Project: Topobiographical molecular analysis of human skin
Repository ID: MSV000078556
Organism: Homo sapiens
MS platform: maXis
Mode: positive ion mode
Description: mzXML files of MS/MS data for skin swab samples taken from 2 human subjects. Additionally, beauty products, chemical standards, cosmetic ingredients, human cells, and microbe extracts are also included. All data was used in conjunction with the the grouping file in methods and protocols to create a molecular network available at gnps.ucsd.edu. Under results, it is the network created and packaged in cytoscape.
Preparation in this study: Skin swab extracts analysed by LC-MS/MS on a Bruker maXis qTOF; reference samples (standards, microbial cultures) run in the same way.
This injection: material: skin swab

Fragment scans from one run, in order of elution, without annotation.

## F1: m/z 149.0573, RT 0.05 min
pic 105.0334 intensité 339
pic 106.0341 intensité 60
pic 115.0259 intensité 68
pic 123.0793 intensité 63
pic 128.0178 intensité 54
pic 131.9995 intensité 77
pic 132.1011 intensité 57
pic 149.0589 intensité 1000

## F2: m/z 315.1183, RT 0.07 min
pic 105.0339 intensité 208
pic 149.0585 intensité 1000
pic 150.0630 intensité 189
pic 194.9645 intensité 45
pic 283.1902 intensité 41
pic 312.9610 intensité 41
pic 315.1208 intensité 45

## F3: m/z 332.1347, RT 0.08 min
pic 97.0997 intensité 42
pic 105.0330 intensité 162
pic 149.0582 intensité 1000
pic 150.0611 intensité 143
pic 243.0776 intensité 40
pic 245.0654 intensité 42

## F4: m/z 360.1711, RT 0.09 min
pic 105.0333 intensité 409
pic 106.0402 intensité 43
pic 149.0243 intensité 54
pic 163.0746 intensité 1000
pic 164.0759 intensité 110
pic 165.0848 intensité 54
pic 191.0286 intensité 47
pic 221.1124 intensité 67
pic 228.1683 intensité 45
pic 343.1564 intensité 71

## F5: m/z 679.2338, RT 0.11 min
pic 333.9979 intensité 44
pic 337.1041 intensité 561
pic 338.1112 intensité 118
pic 339.1015 intensité 69
pic 365.1362 intensité 1000
pic 366.1375 intensité 249
pic 566.4693 intensité 44

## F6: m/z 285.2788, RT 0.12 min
pic 99.0429 intensité 104
pic 113.0578 intensité 162
pic 153.1272 intensité 97
pic 173.1533 intensité 94
pic 177.1659 intensité 155
pic 238.9171 intensité 94
pic 265.1364 intensité 104
pic 283.1492 intensité 191
pic 283.2671 intensité 108
pic 285.2752 intensité 1000

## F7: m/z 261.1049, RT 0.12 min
pic 95.0846 intensité 82
pic 101.0574 intensité 88
pic 171.9807 intensité 82
pic 185.0313 intensité 85
pic 187.0298 intensité 78
pic 192.9985 intensité 102
pic 207.1270 intensité 82
pic 227.1815 intensité 85
pic 242.1733 intensité 75
pic 261.1086 intensité 1000

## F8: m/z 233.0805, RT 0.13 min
pic 105.0300 intensité 143
pic 135.1183 intensité 94
pic 162.9839 intensité 90
pic 175.0973 intensité 86
pic 189.9559 intensité 98
pic 206.0354 intensité 90
pic 207.9644 intensité 98
pic 210.0655 intensité 127
pic 218.0662 intensité 234
pic 233.0775 intensité 1000

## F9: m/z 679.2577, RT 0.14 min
pic 160.9597 intensité 57
pic 243.1033 intensité 55
pic 337.1039 intensité 651
pic 338.1030 intensité 138
pic 355.1306 intensité 53
pic 365.1356 intensité 1000
pic 366.1359 intensité 351
pic 367.1363 intensité 114
pic 368.1434 intensité 61
pic 490.9471 intensité 49

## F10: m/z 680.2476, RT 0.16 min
pic 337.1032 intensité 396
pic 338.1064 intensité 130
pic 339.1102 intensité 50
pic 365.1346 intensité 1000
pic 366.1361 intensité 256
pic 367.1373 intensité 40

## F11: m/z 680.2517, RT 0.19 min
pic 281.9903 intensité 50
pic 337.1017 intensité 595
pic 338.1061 intensité 182
pic 365.1353 intensité 1000
pic 366.1377 intensité 363
pic 424.8855 intensité 45
pic 603.3685 intensité 45

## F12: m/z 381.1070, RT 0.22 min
pic 203.0556 intensité 219
pic 219.0833 intensité 97
pic 232.0774 intensité 95
pic 235.0598 intensité 86
pic 253.0696 intensité 114
pic 276.1396 intensité 116
pic 277.0908 intensité 95
pic 278.0915 intensité 93
pic 334.1393 intensité 145
pic 381.1102 intensité 1000

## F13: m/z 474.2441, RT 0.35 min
pic 105.0320 intensité 78
pic 132.1018 intensité 1000
pic 133.1033 intensité 124
pic 134.0538 intensité 58
pic 156.0779 intensité 60
pic 163.0738 intensité 292
pic 164.0762 intensité 80
pic 186.0031 intensité 82
pic 346.0029 intensité 70
pic 405.0779 intensité 66

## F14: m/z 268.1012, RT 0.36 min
pic 110.0700 intensité 130
pic 121.0389 intensité 214
pic 130.0953 intensité 168
pic 132.0986 intensité 160
pic 136.0596 intensité 1000
pic 137.0408 intensité 137
pic 137.0636 intensité 145
pic 139.0487 intensité 565
pic 249.0950 intensité 145
pic 250.0934 intensité 141

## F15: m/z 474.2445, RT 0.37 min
pic 105.0323 intensité 83
pic 122.0799 intensité 104
pic 132.1012 intensité 1000
pic 133.1054 intensité 89
pic 134.0463 intensité 80
pic 163.0744 intensité 317
pic 164.0773 intensité 91
pic 331.0450 intensité 63
pic 343.1529 intensité 89
pic 387.0660 intensité 80

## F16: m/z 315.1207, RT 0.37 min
pic 105.0339 intensité 220
pic 125.0480 intensité 90
pic 132.0996 intensité 182
pic 135.0861 intensité 90
pic 149.0588 intensité 1000
pic 150.0640 intensité 214
pic 184.0837 intensité 173
pic 189.1184 intensité 113
pic 194.0847 intensité 87
pic 313.1623 intensité 87

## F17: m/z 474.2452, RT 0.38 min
pic 105.0323 intensité 45
pic 130.0492 intensité 61
pic 132.1015 intensité 1000
pic 133.1037 intensité 46
pic 163.0744 intensité 309
pic 346.0082 intensité 139

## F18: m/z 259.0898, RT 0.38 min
pic 130.0494 intensité 1000
pic 131.0521 intensité 165
pic 132.1016 intensité 923
pic 133.1030 intensité 63
pic 257.2449 intensité 99

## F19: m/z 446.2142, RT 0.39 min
pic 132.1015 intensité 1000
pic 132.9892 intensité 92
pic 149.0570 intensité 197
pic 174.1333 intensité 95
pic 253.1232 intensité 95
pic 256.0746 intensité 92
pic 268.1012 intensité 92
pic 317.0545 intensité 145
pic 442.8577 intensité 99
pic 444.1138 intensité 99

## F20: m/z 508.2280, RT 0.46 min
pic 103.0537 intensité 104
pic 120.0797 intensité 647
pic 121.0817 intensité 124
pic 149.0607 intensité 112
pic 163.0745 intensité 102
pic 165.1075 intensité 63
pic 166.0853 intensité 1000
pic 167.0899 intensité 277
pic 274.0970 intensité 66
pic 365.1358 intensité 135

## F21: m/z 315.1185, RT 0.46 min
pic 105.0321 intensité 372
pic 149.0589 intensité 1000
pic 150.0634 intensité 149
pic 151.0675 intensité 62
pic 166.0853 intensité 102
pic 171.0406 intensité 62
pic 182.8633 intensité 62
pic 252.0453 intensité 67
pic 289.0582 intensité 79
pic 312.8623 intensité 72

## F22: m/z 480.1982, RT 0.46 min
pic 120.0793 intensité 792
pic 131.0542 intensité 83
pic 139.0490 intensité 163
pic 149.0583 intensité 104
pic 155.0694 intensité 83
pic 166.0852 intensité 1000
pic 167.0864 intensité 169
pic 259.1843 intensité 86
pic 335.0231 intensité 86
pic 427.6724 intensité 83

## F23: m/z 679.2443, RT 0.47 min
pic 222.0979 intensité 67
pic 305.1250 intensité 67
pic 316.1235 intensité 67
pic 337.1031 intensité 606
pic 338.1092 intensité 80
pic 356.1239 intensité 67
pic 365.1334 intensité 1000
pic 366.1382 intensité 208
pic 425.1681 intensité 67
pic 568.1263 intensité 77

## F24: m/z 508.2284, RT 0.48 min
pic 120.0796 intensité 661
pic 121.0827 intensité 80
pic 132.9799 intensité 74
pic 140.9599 intensité 74
pic 163.0736 intensité 333
pic 166.0840 intensité 1000
pic 167.0910 intensité 105
pic 264.0432 intensité 74
pic 365.1359 intensité 80
pic 476.9821 intensité 77

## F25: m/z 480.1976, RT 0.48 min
pic 120.0799 intensité 735
pic 131.0428 intensité 78
pic 136.0753 intensité 75
pic 166.0852 intensité 1000
pic 167.0887 intensité 135
pic 239.0861 intensité 75
pic 269.1135 intensité 78
pic 331.0793 intensité 78
pic 332.0567 intensité 78
pic 337.1371 intensité 81

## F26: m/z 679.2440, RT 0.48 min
pic 105.0329 intensité 87
pic 163.0752 intensité 125
pic 166.0951 intensité 114
pic 224.9395 intensité 83
pic 337.1036 intensité 644
pic 338.1093 intensité 265
pic 339.1167 intensité 91
pic 365.1330 intensité 1000
pic 366.1347 intensité 360
pic 502.0261 intensité 106

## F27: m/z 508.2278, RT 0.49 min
pic 103.0488 intensité 93
pic 120.0793 intensité 858
pic 121.0817 intensité 77
pic 133.0969 intensité 55
pic 163.0733 intensité 361
pic 166.0858 intensité 1000
pic 167.0894 intensité 128
pic 270.1486 intensité 58
pic 337.1053 intensité 115
pic 343.1483 intensité 62

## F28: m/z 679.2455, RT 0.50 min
pic 140.0809 intensité 91
pic 150.0042 intensité 80
pic 163.0754 intensité 113
pic 167.0934 intensité 84
pic 241.0732 intensité 88
pic 299.0472 intensité 95
pic 337.1019 intensité 427
pic 365.1349 intensité 1000
pic 366.1357 intensité 365
pic 394.1097 intensité 84

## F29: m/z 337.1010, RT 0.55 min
pic 105.0351 intensité 21
pic 120.0816 intensité 24
pic 151.0971 intensité 20
pic 166.0853 intensité 124
pic 167.1090 intensité 20
pic 170.0569 intensité 21
pic 265.1205 intensité 22
pic 314.1406 intensité 22
pic 322.1403 intensité 30
pic 337.1036 intensité 1000

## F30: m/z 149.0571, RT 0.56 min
pic 93.0389 intensité 65
pic 103.0520 intensité 92
pic 105.0329 intensité 100
pic 106.0651 intensité 59
pic 110.9727 intensité 62
pic 127.0345 intensité 65
pic 131.0491 intensité 119
pic 131.9991 intensité 105
pic 139.0593 intensité 84
pic 149.0585 intensité 1000

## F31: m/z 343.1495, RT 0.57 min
pic 105.0329 intensité 604
pic 106.0356 intensité 50
pic 120.0783 intensité 120
pic 121.0913 intensité 63
pic 163.0739 intensité 1000
pic 164.0755 intensité 97
pic 167.0831 intensité 54
pic 223.0918 intensité 59
pic 249.0592 intensité 59
pic 282.0372 intensité 52

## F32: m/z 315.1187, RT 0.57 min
pic 105.0334 intensité 309
pic 123.0661 intensité 57
pic 148.0117 intensité 55
pic 149.0590 intensité 1000
pic 150.0622 intensité 138
pic 157.1388 intensité 57
pic 197.0829 intensité 55
pic 201.0830 intensité 57
pic 292.9997 intensité 59
pic 306.1403 intensité 63

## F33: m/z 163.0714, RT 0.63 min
pic 91.0523 intensité 55
pic 103.0528 intensité 361
pic 105.0346 intensité 214
pic 120.0798 intensité 1000
pic 131.0510 intensité 74
pic 149.0577 intensité 97
pic 163.0749 intensité 267

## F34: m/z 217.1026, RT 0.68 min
pic 91.0513 intensité 97
pic 116.0702 intensité 173
pic 132.0988 intensité 137
pic 173.1286 intensité 158
pic 176.1187 intensité 201
pic 178.0058 intensité 115
pic 201.1246 intensité 137
pic 215.0913 intensité 227
pic 215.1407 intensité 130
pic 217.1029 intensité 1000

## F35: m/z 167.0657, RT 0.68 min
pic 103.0539 intensité 171
pic 120.0801 intensité 1000
pic 121.0828 intensité 131
pic 131.0511 intensité 45
pic 149.0570 intensité 61
pic 167.0653 intensité 159

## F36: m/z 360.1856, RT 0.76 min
pic 105.0331 intensité 467
pic 163.0740 intensité 1000
pic 164.0779 intensité 181
pic 192.9819 intensité 42
pic 343.1512 intensité 69

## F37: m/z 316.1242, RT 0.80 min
pic 94.8677 intensité 54
pic 105.0326 intensité 406
pic 130.1025 intensité 61
pic 149.0592 intensité 1000
pic 150.0632 intensité 104
pic 183.1191 intensité 54
pic 211.1119 intensité 52
pic 243.2111 intensité 52
pic 254.1365 intensité 54
pic 298.1336 intensité 52

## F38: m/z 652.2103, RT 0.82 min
pic 199.0947 intensité 50
pic 337.1043 intensité 1000
pic 338.1068 intensité 302
pic 339.1079 intensité 107
pic 347.8476 intensité 44
pic 469.0050 intensité 46
pic 581.8950 intensité 42

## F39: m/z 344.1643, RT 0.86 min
pic 105.0335 intensité 519
pic 105.1390 intensité 66
pic 106.0378 intensité 195
pic 122.0843 intensité 71
pic 145.0970 intensité 66
pic 158.0875 intensité 74
pic 163.0756 intensité 1000
pic 164.0784 intensité 256
pic 179.0045 intensité 66
pic 217.0487 intensité 80

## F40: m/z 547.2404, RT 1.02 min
pic 144.0805 intensité 158
pic 146.0585 intensité 341
pic 159.0946 intensité 125
pic 160.0932 intensité 67
pic 188.0702 intensité 507
pic 193.0703 intensité 67
pic 205.0964 intensité 1000
pic 206.1000 intensité 229
pic 337.1042 intensité 220
pic 365.1335 intensité 177

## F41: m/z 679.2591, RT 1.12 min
pic 210.0527 intensité 48
pic 337.1045 intensité 351
pic 338.1072 intensité 201
pic 339.1134 intensité 59
pic 365.1346 intensité 1000
pic 366.1346 intensité 287
pic 405.0220 intensité 50
pic 414.9489 intensité 50
pic 440.0375 intensité 50
pic 530.9401 intensité 54

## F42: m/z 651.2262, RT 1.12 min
pic 127.0074 intensité 66
pic 147.0649 intensité 63
pic 205.0858 intensité 69
pic 225.0468 intensité 72
pic 252.9995 intensité 63
pic 337.1025 intensité 1000
pic 337.1536 intensité 72
pic 338.1053 intensité 199
pic 365.1308 intensité 104
pic 422.0582 intensité 66

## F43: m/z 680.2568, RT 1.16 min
pic 266.2577 intensité 60
pic 291.0290 intensité 60
pic 337.1046 intensité 433
pic 338.1100 intensité 128
pic 340.0970 intensité 63
pic 346.0034 intensité 57
pic 365.1350 intensité 1000
pic 366.1380 intensité 324
pic 367.1371 intensité 65
pic 369.1245 intensité 68

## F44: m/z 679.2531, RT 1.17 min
pic 151.0726 intensité 51
pic 317.1181 intensité 47
pic 337.1024 intensité 564
pic 338.1053 intensité 117
pic 346.7954 intensité 47
pic 365.1349 intensité 1000
pic 366.1353 intensité 241
pic 367.1488 intensité 92
pic 503.5781 intensité 53
pic 520.9965 intensité 49

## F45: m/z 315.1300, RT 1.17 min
pic 105.0333 intensité 272
pic 149.0591 intensité 1000
pic 150.0619 intensité 130
pic 187.0327 intensité 65
pic 199.0471 intensité 57
pic 212.0083 intensité 68
pic 221.0269 intensité 60
pic 260.9609 intensité 68
pic 268.1005 intensité 57
pic 272.0244 intensité 62

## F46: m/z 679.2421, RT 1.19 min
pic 224.0252 intensité 60
pic 268.9573 intensité 53
pic 337.1029 intensité 570
pic 338.1075 intensité 131
pic 365.1360 intensité 1000
pic 366.1402 intensité 191
pic 366.2350 intensité 60
pic 379.1963 intensité 60
pic 453.1335 intensité 55
pic 550.5982 intensité 55

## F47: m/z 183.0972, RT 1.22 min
pic 97.9686 intensité 192
pic 111.0793 intensité 68
pic 124.0457 intensité 96
pic 140.0490 intensité 137
pic 149.0631 intensité 76
pic 159.0684 intensité 76
pic 159.9694 intensité 147
pic 165.0900 intensité 86
pic 181.1199 intensité 68
pic 183.0985 intensité 1000

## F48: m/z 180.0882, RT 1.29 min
pic 118.0866 intensité 544
pic 118.9415 intensité 587
pic 135.0582 intensité 565
pic 138.0903 intensité 544
pic 141.9537 intensité 1000
pic 143.1063 intensité 804
pic 146.0397 intensité 652
pic 165.0616 intensité 544
pic 171.0834 intensité 674
pic 180.0878 intensité 783

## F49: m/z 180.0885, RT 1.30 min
pic 97.9675 intensité 375
pic 125.0999 intensité 469
pic 141.0875 intensité 406
pic 141.9602 intensité 625
pic 143.1059 intensité 625
pic 159.9659 intensité 656
pic 161.0730 intensité 422
pic 171.0836 intensité 406
pic 178.0578 intensité 500
pic 180.0903 intensité 1000

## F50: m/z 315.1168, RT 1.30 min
pic 102.0557 intensité 53
pic 105.0316 intensité 360
pic 149.0587 intensité 1000
pic 151.0603 intensité 56
pic 157.0827 intensité 139
pic 213.1270 intensité 60
pic 226.0382 intensité 58
pic 257.1018 intensité 63
pic 259.0693 intensité 60
pic 276.0426 intensité 72

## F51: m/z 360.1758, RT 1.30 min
pic 105.0329 intensité 348
pic 127.0814 intensité 52
pic 132.9845 intensité 54
pic 163.0746 intensité 1000
pic 164.0804 intensité 154
pic 169.0161 intensité 52
pic 188.0691 intensité 73
pic 199.0975 intensité 52
pic 266.0469 intensité 54
pic 311.0566 intensité 58

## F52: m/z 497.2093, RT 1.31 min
pic 311.2680 intensité 58
pic 324.1308 intensité 68
pic 334.1033 intensité 56
pic 337.1032 intensité 1000
pic 338.1044 intensité 195
pic 347.1359 intensité 56
pic 355.0782 intensité 66
pic 365.1463 intensité 114
pic 371.0598 intensité 56
pic 456.1303 intensité 66

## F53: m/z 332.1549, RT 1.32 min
pic 105.0326 intensité 265
pic 130.9360 intensité 54
pic 144.0119 intensité 54
pic 144.8864 intensité 63
pic 149.0593 intensité 1000
pic 150.0635 intensité 236
pic 151.0605 intensité 54
pic 235.0944 intensité 61
pic 243.0590 intensité 68
pic 245.0717 intensité 61

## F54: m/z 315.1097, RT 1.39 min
pic 105.0322 intensité 204
pic 112.8549 intensité 43
pic 149.0592 intensité 1000
pic 150.0618 intensité 125
pic 188.1189 intensité 43
pic 214.0946 intensité 45

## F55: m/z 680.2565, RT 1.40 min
pic 129.9663 intensité 68
pic 180.9274 intensité 71
pic 221.0740 intensité 71
pic 337.1028 intensité 571
pic 338.1032 intensité 271
pic 365.1362 intensité 1000
pic 366.1371 intensité 339
pic 461.9617 intensité 65
pic 544.6381 intensité 65
pic 581.1948 intensité 68

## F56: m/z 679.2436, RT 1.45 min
pic 163.0734 intensité 43
pic 213.0021 intensité 51
pic 270.0863 intensité 43
pic 276.0128 intensité 47
pic 337.1020 intensité 400
pic 337.1456 intensité 51
pic 338.1089 intensité 232
pic 365.1341 intensité 1000
pic 366.1360 intensité 156
pic 511.0737 intensité 47

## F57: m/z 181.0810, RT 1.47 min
pic 97.9679 intensité 316
pic 99.0746 intensité 155
pic 118.0462 intensité 194
pic 136.1116 intensité 258
pic 138.0646 intensité 161
pic 141.9573 intensité 335
pic 142.0716 intensité 181
pic 159.9698 intensité 161
pic 164.0842 intensité 168
pic 181.0839 intensité 1000

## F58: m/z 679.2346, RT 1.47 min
pic 109.0272 intensité 74
pic 297.9068 intensité 62
pic 310.9980 intensité 65
pic 337.1024 intensité 617
pic 338.1041 intensité 128
pic 364.4071 intensité 80
pic 365.1365 intensité 1000
pic 366.1348 intensité 383
pic 367.1491 intensité 68
pic 448.0143 intensité 77

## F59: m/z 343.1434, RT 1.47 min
pic 105.0332 intensité 393
pic 106.0369 intensité 47
pic 163.0739 intensité 1000
pic 164.0790 intensité 169
pic 181.0821 intensité 163
pic 183.0974 intensité 528
pic 229.1215 intensité 41
pic 254.0222 intensité 49
pic 264.0822 intensité 45
pic 302.0181 intensité 56

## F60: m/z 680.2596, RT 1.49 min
pic 336.9513 intensité 61
pic 337.1039 intensité 588
pic 338.1042 intensité 134
pic 339.0969 intensité 75
pic 365.1353 intensité 1000
pic 366.1378 intensité 214
pic 367.1393 intensité 80
pic 418.1061 intensité 78
pic 438.8752 intensité 67
pic 442.0630 intensité 70

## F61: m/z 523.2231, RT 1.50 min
pic 176.9754 intensité 68
pic 274.0676 intensité 77
pic 274.8976 intensité 71
pic 319.1071 intensité 91
pic 337.1072 intensité 137
pic 363.2353 intensité 68
pic 365.1333 intensité 1000
pic 366.1373 intensité 282
pic 450.0744 intensité 91
pic 453.0994 intensité 91

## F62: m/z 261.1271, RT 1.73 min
pic 109.0624 intensité 64
pic 131.0861 intensité 66
pic 170.0611 intensité 116
pic 188.0659 intensité 99
pic 193.0035 intensité 75
pic 215.0584 intensité 69
pic 226.0440 intensité 69
pic 227.1424 intensité 66
pic 249.0432 intensité 72
pic 261.1288 intensité 1000

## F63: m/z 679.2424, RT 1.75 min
pic 230.1094 intensité 76
pic 337.1018 intensité 585
pic 338.1098 intensité 104
pic 339.1357 intensité 84
pic 365.1343 intensité 1000
pic 366.1357 intensité 356
pic 367.1407 intensité 104
pic 428.0673 intensité 70
pic 444.1551 intensité 78
pic 627.2710 intensité 73

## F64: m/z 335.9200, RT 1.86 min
pic 105.0290 intensité 447
pic 149.0593 intensité 732
pic 150.0612 intensité 1000
pic 171.0747 intensité 428
pic 181.0800 intensité 464
pic 213.0952 intensité 447
pic 290.9444 intensité 571
pic 331.6726 intensité 447
pic 331.9315 intensité 661
pic 333.0179 intensité 554

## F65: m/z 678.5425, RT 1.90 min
pic 225.0946 intensité 50
pic 253.0841 intensité 47
pic 337.1031 intensité 553
pic 338.1046 intensité 135
pic 365.1356 intensité 1000
pic 366.1404 intensité 223
pic 367.1393 intensité 45
pic 678.5425 intensité 81

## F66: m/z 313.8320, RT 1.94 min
pic 105.0330 intensité 102
pic 149.0593 intensité 1000
pic 150.0625 intensité 69
pic 213.0113 intensité 41
pic 229.0917 intensité 49
pic 263.1510 intensité 64
pic 283.8802 intensité 49
pic 294.8288 intensité 46
pic 312.1812 intensité 44
pic 313.8352 intensité 49

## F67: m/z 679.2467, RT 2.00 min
pic 291.0886 intensité 74
pic 337.1015 intensité 526
pic 338.1068 intensité 180
pic 365.1346 intensité 1000
pic 365.2159 intensité 50
pic 366.1362 intensité 306
pic 367.1409 intensité 61
pic 657.6153 intensité 47
pic 664.3265 intensité 47
pic 677.6404 intensité 47

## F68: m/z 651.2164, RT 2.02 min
pic 139.0416 intensité 76
pic 188.9981 intensité 56
pic 207.0755 intensité 50
pic 291.0844 intensité 156
pic 309.1671 intensité 63
pic 337.1028 intensité 1000
pic 338.1073 intensité 207
pic 339.1095 intensité 108
pic 365.1334 intensité 112
pic 567.8427 intensité 56

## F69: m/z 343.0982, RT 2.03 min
pic 105.0336 intensité 309
pic 106.0354 intensité 73
pic 163.0737 intensité 1000
pic 164.0793 intensité 108
pic 181.0497 intensité 155
pic 283.0196 intensité 47
pic 325.0898 intensité 40

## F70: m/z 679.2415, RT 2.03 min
pic 110.0676 intensité 66
pic 120.0783 intensité 56
pic 185.0557 intensité 63
pic 257.0477 intensité 85
pic 337.1032 intensité 665
pic 338.1010 intensité 160
pic 365.1335 intensité 1000
pic 366.1357 intensité 542
pic 372.1062 intensité 70
pic 562.8366 intensité 68

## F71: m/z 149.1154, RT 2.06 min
pic 99.1103 intensité 191
pic 105.0322 intensité 1000
pic 106.0372 intensité 278
pic 107.0435 intensité 183
pic 109.0667 intensité 252
pic 112.0476 intensité 244
pic 113.9656 intensité 235
pic 119.0870 intensité 200
pic 121.0514 intensité 217
pic 139.9823 intensité 209

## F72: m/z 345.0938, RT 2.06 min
pic 105.0329 intensité 470
pic 120.0609 intensité 67
pic 163.0745 intensité 1000
pic 164.0796 intensité 319
pic 165.0488 intensité 112
pic 181.0486 intensité 151
pic 193.0506 intensité 237
pic 283.0700 intensité 70
pic 327.0891 intensité 74
pic 328.1009 intensité 102

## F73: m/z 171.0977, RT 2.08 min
pic 109.0266 intensité 24
pic 111.0072 intensité 26
pic 125.0588 intensité 28
pic 126.0313 intensité 21
pic 141.0539 intensité 132
pic 142.0560 intensité 20
pic 151.0402 intensité 28
pic 153.0907 intensité 17
pic 169.0488 intensité 144
pic 171.0989 intensité 1000

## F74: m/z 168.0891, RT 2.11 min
pic 117.0903 intensité 203
pic 121.0498 intensité 51
pic 131.1035 intensité 112
pic 147.0291 intensité 75
pic 147.0532 intensité 49
pic 149.1165 intensité 1000
pic 150.1180 intensité 95
pic 151.0771 intensité 61
pic 158.0473 intensité 53
pic 168.0909 intensité 499

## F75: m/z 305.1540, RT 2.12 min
pic 94.0409 intensité 138
pic 122.0349 intensité 180
pic 123.0413 intensité 36
pic 137.0593 intensité 867
pic 138.0629 intensité 214
pic 152.0633 intensité 82
pic 153.0704 intensité 73
pic 241.0839 intensité 62
pic 273.1095 intensité 74
pic 305.1564 intensité 1000

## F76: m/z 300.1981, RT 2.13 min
pic 94.0415 intensité 99
pic 122.0363 intensité 253
pic 137.0590 intensité 1000
pic 149.0595 intensité 53
pic 177.1097 intensité 58
pic 239.2353 intensité 51
pic 241.0811 intensité 86
pic 253.0813 intensité 90
pic 273.1143 intensité 51
pic 283.1748 intensité 188

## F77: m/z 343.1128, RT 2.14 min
pic 105.0334 intensité 425
pic 110.0699 intensité 57
pic 125.0570 intensité 88
pic 163.0744 intensité 1000
pic 164.0770 intensité 117
pic 177.0551 intensité 60
pic 197.1222 intensité 60
pic 275.0894 intensité 60
pic 317.0972 intensité 79
pic 341.1488 intensité 64

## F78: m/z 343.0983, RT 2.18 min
pic 105.0329 intensité 373
pic 106.0343 intensité 63
pic 115.0495 intensité 101
pic 139.0376 intensité 81
pic 159.2042 intensité 68
pic 163.0753 intensité 1000
pic 164.0775 intensité 111
pic 171.0982 intensité 68
pic 186.1203 intensité 65
pic 341.1419 intensité 93

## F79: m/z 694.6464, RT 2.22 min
pic 325.1411 intensité 190
pic 397.1482 intensité 149
pic 469.1987 intensité 149
pic 504.1625 intensité 185
pic 574.7328 intensité 164
pic 585.2245 intensité 164
pic 653.2788 intensité 144
pic 688.8071 intensité 179
pic 692.3083 intensité 169
pic 694.6509 intensité 1000

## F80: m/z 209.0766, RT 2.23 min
pic 95.0865 intensité 46
pic 99.0450 intensité 66
pic 110.0801 intensité 48
pic 138.0950 intensité 46
pic 149.0575 intensité 104
pic 152.0492 intensité 46
pic 166.0609 intensité 50
pic 169.1224 intensité 80
pic 191.0810 intensité 48
pic 209.0771 intensité 1000

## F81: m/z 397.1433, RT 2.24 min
pic 122.0360 intensité 106
pic 167.0706 intensité 292
pic 168.0748 intensité 109
pic 209.0780 intensité 1000
pic 210.0803 intensité 160
pic 227.0771 intensité 122
pic 333.1400 intensité 157
pic 345.1323 intensité 237
pic 363.1462 intensité 101
pic 397.1421 intensité 149

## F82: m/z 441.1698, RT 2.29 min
pic 148.0625 intensité 72
pic 163.0754 intensité 100
pic 205.1006 intensité 72
pic 215.1287 intensité 95
pic 239.0771 intensité 80
pic 248.1251 intensité 83
pic 252.1246 intensité 80
pic 359.0305 intensité 75
pic 432.1869 intensité 75
pic 441.1725 intensité 1000

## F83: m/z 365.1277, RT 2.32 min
pic 131.0817 intensité 205
pic 151.0775 intensité 221
pic 222.0804 intensité 213
pic 239.1294 intensité 221
pic 273.1404 intensité 213
pic 278.0614 intensité 205
pic 303.0929 intensité 410
pic 322.1226 intensité 238
pic 346.1700 intensité 213
pic 363.1594 intensité 1000

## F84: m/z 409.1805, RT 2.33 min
pic 136.1024 intensité 64
pic 199.0948 intensité 69
pic 213.0894 intensité 69
pic 233.1142 intensité 66
pic 241.1350 intensité 72
pic 272.0407 intensité 72
pic 321.0744 intensité 75
pic 339.1116 intensité 77
pic 407.1820 intensité 66
pic 409.1821 intensité 1000

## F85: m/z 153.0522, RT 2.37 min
pic 93.0332 intensité 255
pic 95.0381 intensité 65
pic 110.0344 intensité 125
pic 114.0196 intensité 78
pic 123.0396 intensité 83
pic 125.0595 intensité 1000
pic 126.0626 intensité 146
pic 132.0301 intensité 68
pic 141.0308 intensité 68
pic 153.0543 intensité 860

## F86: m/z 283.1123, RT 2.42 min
pic 107.0895 intensité 88
pic 121.1000 intensité 74
pic 153.0560 intensité 77
pic 187.0761 intensité 74
pic 199.0988 intensité 72
pic 233.0899 intensité 72
pic 263.0913 intensité 101
pic 265.1346 intensité 85
pic 281.1340 intensité 407
pic 283.1140 intensité 1000

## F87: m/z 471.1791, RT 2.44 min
pic 128.0493 intensité 65
pic 182.0525 intensité 99
pic 209.0799 intensité 58
pic 243.0854 intensité 121
pic 244.1234 intensité 61
pic 283.1543 intensité 138
pic 372.1255 intensité 61
pic 389.1329 intensité 61
pic 467.1469 intensité 61
pic 471.1808 intensité 1000

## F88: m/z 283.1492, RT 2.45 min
pic 110.0655 intensité 40
pic 180.1102 intensité 40
pic 211.0882 intensité 59
pic 233.0656 intensité 55
pic 265.0964 intensité 43
pic 265.1404 intensité 138
pic 269.1040 intensité 43
pic 277.0743 intensité 43
pic 281.1350 intensité 197
pic 283.1493 intensité 1000

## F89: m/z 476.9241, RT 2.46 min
pic 116.0346 intensité 117
pic 134.0442 intensité 109
pic 143.1153 intensité 389
pic 163.0805 intensité 129
pic 171.1105 intensité 469
pic 267.1560 intensité 100
pic 283.1438 intensité 131
pic 414.2305 intensité 117
pic 432.9188 intensité 94
pic 476.9286 intensité 1000

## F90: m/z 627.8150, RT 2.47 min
pic 265.1422 intensité 78
pic 283.1498 intensité 370
pic 365.1357 intensité 107
pic 411.7036 intensité 69
pic 503.7885 intensité 88
pic 551.2908 intensité 78
pic 577.2712 intensité 79
pic 579.2839 intensité 73
pic 595.2790 intensité 66
pic 627.8238 intensité 1000

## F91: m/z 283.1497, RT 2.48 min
pic 101.0595 intensité 77
pic 129.0659 intensité 77
pic 153.0905 intensité 88
pic 217.1241 intensité 73
pic 227.0708 intensité 121
pic 242.0788 intensité 75
pic 251.0851 intensité 347
pic 265.1420 intensité 100
pic 281.1365 intensité 290
pic 283.1497 intensité 1000

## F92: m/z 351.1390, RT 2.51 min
pic 104.0734 intensité 71
pic 136.1232 intensité 68
pic 193.0620 intensité 71
pic 195.0561 intensité 77
pic 218.1132 intensité 80
pic 262.0860 intensité 86
pic 266.0663 intensité 83
pic 266.1831 intensité 80
pic 270.1975 intensité 71
pic 351.1397 intensité 1000

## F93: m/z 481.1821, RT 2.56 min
pic 137.0597 intensité 839
pic 138.0632 intensité 113
pic 194.0699 intensité 120
pic 222.0644 intensité 193
pic 265.0838 intensité 125
pic 285.1090 intensité 171
pic 297.1094 intensité 201
pic 315.1215 intensité 1000
pic 316.1235 intensité 195
pic 327.1227 intensité 107

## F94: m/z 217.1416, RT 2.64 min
pic 107.0475 intensité 157
pic 108.0853 intensité 153
pic 125.0943 intensité 165
pic 126.0436 intensité 116
pic 131.0831 intensité 225
pic 135.0467 intensité 116
pic 165.0974 intensité 125
pic 183.0948 intensité 157
pic 185.1157 intensité 213
pic 217.1436 intensité 1000

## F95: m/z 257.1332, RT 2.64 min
pic 111.0797 intensité 85
pic 155.1017 intensité 73
pic 163.0722 intensité 97
pic 173.0905 intensité 69
pic 180.0674 intensité 81
pic 200.0918 intensité 64
pic 205.0862 intensité 109
pic 223.1013 intensité 123
pic 255.1218 intensité 123
pic 257.1351 intensité 1000

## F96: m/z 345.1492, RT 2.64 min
pic 105.0328 intensité 259
pic 106.0365 intensité 36
pic 125.0222 intensité 39
pic 163.0752 intensité 566
pic 164.0779 intensité 97
pic 181.0464 intensité 45
pic 185.1670 intensité 64
pic 199.0915 intensité 50
pic 309.1059 intensité 42
pic 345.1498 intensité 1000

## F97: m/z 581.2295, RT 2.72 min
pic 181.0452 intensité 69
pic 219.0971 intensité 70
pic 265.1385 intensité 101
pic 267.1569 intensité 78
pic 283.1439 intensité 72
pic 337.1003 intensité 260
pic 365.1351 intensité 1000
pic 366.1374 intensité 276
pic 367.1359 intensité 87
pic 579.2872 intensité 65

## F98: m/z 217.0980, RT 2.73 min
pic 111.0431 intensité 397
pic 115.0499 intensité 97
pic 129.0533 intensité 149
pic 155.0694 intensité 482
pic 156.0685 intensité 97
pic 173.0798 intensité 1000
pic 174.0825 intensité 207
pic 183.1013 intensité 95
pic 189.0891 intensité 86
pic 199.0995 intensité 134

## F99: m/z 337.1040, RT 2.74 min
pic 129.0659 intensité 48
pic 181.0443 intensité 50
pic 196.1128 intensité 42
pic 248.9996 intensité 41
pic 261.0284 intensité 41
pic 297.0874 intensité 48
pic 335.1549 intensité 72
pic 335.1859 intensité 61
pic 335.2298 intensité 120
pic 337.1034 intensité 1000

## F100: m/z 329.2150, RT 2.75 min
pic 105.0342 intensité 61
pic 149.0591 intensité 169
pic 155.1055 intensité 51
pic 175.1212 intensité 83
pic 269.1886 intensité 45
pic 270.1682 intensité 47
pic 293.1140 intensité 51
pic 312.1889 intensité 115
pic 327.2104 intensité 59
pic 329.2167 intensité 1000

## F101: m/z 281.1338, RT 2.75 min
pic 109.0666 intensité 92
pic 126.0614 intensité 86
pic 139.0374 intensité 247
pic 152.1251 intensité 86
pic 165.0881 intensité 240
pic 183.0987 intensité 127
pic 214.9857 intensité 89
pic 239.0875 intensité 185
pic 251.1263 intensité 120
pic 281.1357 intensité 1000

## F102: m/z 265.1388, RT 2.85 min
pic 115.0534 intensité 143
pic 116.0612 intensité 128
pic 129.0677 intensité 128
pic 144.0554 intensité 105
pic 189.0851 intensité 95
pic 227.1279 intensité 128
pic 245.1394 intensité 198
pic 249.1110 intensité 1000
pic 250.1100 intensité 90
pic 265.1395 intensité 344

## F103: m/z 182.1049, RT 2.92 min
pic 107.0697 intensité 93
pic 163.1319 intensité 1000
pic 164.1344 intensité 82
pic 182.1049 intensité 347

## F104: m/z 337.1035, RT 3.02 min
pic 149.1042 intensité 73
pic 192.0795 intensité 95
pic 201.0251 intensité 73
pic 273.0760 intensité 79
pic 283.1541 intensité 101
pic 301.1622 intensité 117
pic 335.1554 intensité 95
pic 335.1798 intensité 141
pic 335.2094 intensité 87
pic 337.1024 intensité 1000

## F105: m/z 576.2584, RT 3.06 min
pic 167.0660 intensité 131
pic 181.0424 intensité 97
pic 209.0467 intensité 99
pic 227.0568 intensité 232
pic 245.0674 intensité 332
pic 263.0785 intensité 138
pic 265.1421 intensité 99
pic 309.1670 intensité 109
pic 389.1843 intensité 399
pic 576.2645 intensité 1000

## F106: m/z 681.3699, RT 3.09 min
pic 307.1520 intensité 95
pic 309.1652 intensité 157
pic 310.1597 intensité 56
pic 337.1037 intensité 336
pic 338.1030 intensité 113
pic 365.1339 intensité 1000
pic 366.1386 intensité 299
pic 367.1493 intensité 69
pic 393.1887 intensité 53
pic 395.1966 intensité 74

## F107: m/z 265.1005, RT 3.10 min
pic 139.0756 intensité 266
pic 145.0611 intensité 253
pic 155.1077 intensité 247
pic 173.0598 intensité 318
pic 190.0613 intensité 546
pic 205.0859 intensité 669
pic 209.1173 intensité 1000
pic 217.0867 intensité 253
pic 249.1470 intensité 598
pic 263.1253 intensité 506

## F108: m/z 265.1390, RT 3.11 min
pic 141.0662 intensité 59
pic 167.1090 intensité 52
pic 190.0600 intensité 51
pic 205.1203 intensité 46
pic 209.1155 intensité 188
pic 229.1367 intensité 46
pic 231.1425 intensité 54
pic 249.1481 intensité 98
pic 263.1309 intensité 65
pic 265.1395 intensité 1000

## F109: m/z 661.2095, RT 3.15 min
pic 140.0441 intensité 110
pic 153.0546 intensité 117
pic 181.0483 intensité 1000
pic 182.0528 intensité 151
pic 301.1056 intensité 232
pic 319.1147 intensité 298
pic 319.1513 intensité 133
pic 325.0898 intensité 141
pic 343.1037 intensité 230
pic 347.1539 intensité 125

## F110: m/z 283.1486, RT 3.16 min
pic 153.0657 intensité 63
pic 161.0590 intensité 63
pic 164.0567 intensité 66
pic 181.0624 intensité 60
pic 181.1262 intensité 66
pic 207.1098 intensité 70
pic 253.0824 intensité 235
pic 254.0908 intensité 95
pic 265.1435 intensité 65
pic 283.1514 intensité 1000

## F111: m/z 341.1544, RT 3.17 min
pic 105.0317 intensité 352
pic 163.0741 intensité 1000
pic 164.0822 intensité 99
pic 181.0496 intensité 121
pic 258.0852 intensité 90
pic 267.0872 intensité 152
pic 324.1071 intensité 78
pic 339.1098 intensité 72
pic 339.2259 intensité 90
pic 341.1581 intensité 352

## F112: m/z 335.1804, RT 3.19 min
pic 127.0754 intensité 108
pic 149.0581 intensité 552
pic 150.0621 intensité 176
pic 159.0809 intensité 96
pic 185.0068 intensité 100
pic 238.0910 intensité 112
pic 288.1158 intensité 100
pic 302.1698 intensité 96
pic 333.1620 intensité 160
pic 335.1805 intensité 1000

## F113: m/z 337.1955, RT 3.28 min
pic 110.9851 intensité 128
pic 157.1013 intensité 119
pic 159.1162 intensité 115
pic 193.1255 intensité 128
pic 198.1056 intensité 138
pic 241.1873 intensité 115
pic 248.0341 intensité 119
pic 261.1521 intensité 115
pic 335.1768 intensité 193
pic 337.1980 intensité 1000

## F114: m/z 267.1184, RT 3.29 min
pic 173.0950 intensité 76
pic 191.1022 intensité 93
pic 231.1340 intensité 73
pic 245.0479 intensité 155
pic 249.1062 intensité 55
pic 249.1499 intensité 86
pic 263.0618 intensité 53
pic 264.0532 intensité 53
pic 265.1382 intensité 237
pic 267.1180 intensité 1000

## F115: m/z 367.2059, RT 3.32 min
pic 207.0978 intensité 55
pic 251.1253 intensité 256
pic 293.1349 intensité 54
pic 309.1653 intensité 151
pic 351.1905 intensité 49
pic 365.1368 intensité 1000
pic 365.1897 intensité 73
pic 367.2082 intensité 394

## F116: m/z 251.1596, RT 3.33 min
pic 107.0824 intensité 65
pic 119.0109 intensité 72
pic 127.1105 intensité 67
pic 208.1325 intensité 72
pic 215.1402 intensité 75
pic 233.1572 intensité 111
pic 235.1690 intensité 101
pic 248.0842 intensité 70
pic 249.1471 intensité 145
pic 251.1596 intensité 1000

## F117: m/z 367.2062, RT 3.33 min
pic 195.1021 intensité 66
pic 251.1248 intensité 181
pic 265.1331 intensité 43
pic 293.1366 intensité 45
pic 309.1675 intensité 93
pic 349.1958 intensité 53
pic 365.1350 intensité 1000
pic 365.1919 intensité 131
pic 365.2285 intensité 56
pic 367.2065 intensité 434

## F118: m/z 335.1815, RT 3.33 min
pic 121.0628 intensité 155
pic 133.0831 intensité 168
pic 149.0593 intensité 410
pic 150.0620 intensité 373
pic 152.0770 intensité 199
pic 198.0569 intensité 161
pic 239.0554 intensité 205
pic 247.1144 intensité 168
pic 333.1207 intensité 186
pic 335.1829 intensité 1000
